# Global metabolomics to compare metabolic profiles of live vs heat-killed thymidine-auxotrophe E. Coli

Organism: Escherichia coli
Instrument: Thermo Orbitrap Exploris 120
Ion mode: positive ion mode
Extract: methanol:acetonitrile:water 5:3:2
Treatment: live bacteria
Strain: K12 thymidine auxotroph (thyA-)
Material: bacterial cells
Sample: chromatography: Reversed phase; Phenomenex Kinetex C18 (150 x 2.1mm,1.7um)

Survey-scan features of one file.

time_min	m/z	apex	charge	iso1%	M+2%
0.61	354.780	1.7e5	-	-	-
0.61	272.795	1.7e5	-	-	-
0.61	356.777	1.6e5	-	-	-
0.61	224.886	1.4e5	-	-	-
0.61	240.860	1.3e5	-	-	-
0.61	328.106	1.3e5	-	-	-
0.61	314.065	1.3e5	-	-	-
0.61	138.907	1.2e5	-	-	-
0.61	365.105	1.2e5	-	-	-
0.61	338.806	1.2e5	-	-	-
0.61	270.798	1.2e5	-	-	-
0.61	414.736	1.2e5	-	-	-
0.61	340.803	1.1e5	-	-	-
0.61	114.893	9.9e4	-	-	-
0.61	330.753	9.5e4	-	-	-
0.61	425.045	9.3e4	-	-	-
0.61	388.712	8.9e4	-	-	-
0.61	314.779	8.7e4	-	-	-
0.61	198.862	8.6e4	-	-	-
0.61	345.897	8.3e4	-	-	-
0.61	196.865	8.1e4	-	-	-
0.61	308.056	8.0e4	-	-	-
0.61	332.750	7.9e4	-	-	-
0.61	390.709	7.8e4	-	-	-
0.61	412.738	7.7e4	-	-	-
0.61	472.694	7.4e4	-	-	-
0.61	286.772	7.4e4	-	-	-
0.61	102.055	7.4e4	-	-	-
0.61	430.709	7.2e4	-	-	-
0.61	398.762	6.7e4	-	-	-
0.61	404.686	6.6e4	-	-	-
0.61	212.839	6.5e4	-	-	-
0.61	273.962	6.2e4	-	-	-
0.61	329.924	6.0e4	-	-	-
0.61	474.691	5.5e4	-	-	-
0.61	416.733	4.9e4	-	-	-
0.61	313.941	4.9e4	-	-	-
0.61	283.019	4.9e4	-	-	-
0.61	428.712	4.6e4	-	-	-
0.61	152.032	4.2e4	-	-	-
0.61	470.697	4.1e4	-	-	-
0.61	456.720	4.1e4	-	-	-
0.61	400.758	3.5e4	-	-	-
0.61	381.079	3.1e4	-	-	-
0.61	251.980	3.1e4	-	-	-
0.61	238.863	4.4e5	-	-	-
0.61	130.050	4.4e5	-	-	-
0.61	207.998	3.9e5	-	-	-
0.61	311.983	3.7e5	-	-	-
0.61	170.042	3.1e5	-	-	-
0.61	292.083	3.1e5	1	7	-
0.61	296.821	3.1e5	-	-	-
0.61	229.980	2.7e5	-	-	-
0.61	327.957	2.5e5	-	-	-
0.61	333.965	2.2e5	-	-	-
0.61	349.939	2.2e5	-	-	-
0.61	256.821	2.0e5	-	-	-
0.61	358.821	2.0e5	-	-	-
0.61	290.001	1.9e5	-	-	-
0.61	284.889	1.7e5	-	-	-
0.61	287.939	1.7e5	-	-	-
0.61	320.867	1.6e5	-	-	-
0.61	336.840	1.6e5	-	-	-
0.61	342.848	1.4e5	-	-	-
0.61	254.824	1.3e5	-	-	-
0.61	254.836	1.3e5	-	-	-
0.61	312.795	1.3e5	-	-	-
0.61	274.839	1.2e5	-	-	-
0.61	213.026	9.9e4	-	-	-
0.61	162.112	9.9e4	-	-	-
0.61	370.754	9.7e4	-	-	-
0.61	140.904	9.6e4	-	-	-
0.61	288.769	9.3e4	-	-	-
0.61	372.751	9.3e4	-	-	-
0.61	469.898	9.2e4	-	-	-
0.61	431.942	9.1e4	-	-	-
0.61	249.983	9.0e4	-	-	-
0.61	407.898	8.6e4	-	-	-
0.61	314.792	8.5e4	-	-	-
0.61	276.836	8.5e4	-	-	-
0.61	447.916	8.3e4	-	-	-
0.61	391.924	8.0e4	-	-	-
0.61	416.780	7.5e4	-	-	-
0.61	453.924	7.5e4	-	-	-
0.61	360.819	7.4e4	-	-	-
0.61	365.913	7.1e4	-	-	-
0.61	260.862	6.9e4	-	-	-
0.61	265.957	6.5e4	-	-	-
0.61	330.038	6.3e4	-	-	-
0.61	245.954	6.3e4	-	-	-
0.61	305.975	6.3e4	-	-	-
0.61	418.777	6.1e4	-	-	-
0.61	214.836	5.9e4	-	-	-
0.61	303.913	5.8e4	-	-	-
0.61	290.813	5.8e4	-	-	-
0.61	338.837	5.3e4	-	-	-
0.61	400.806	5.0e4	-	-	-
0.61	292.810	4.8e4	-	-	-
0.61	358.774	4.7e4	-	-	-
0.61	347.895	4.5e4	-	-	-
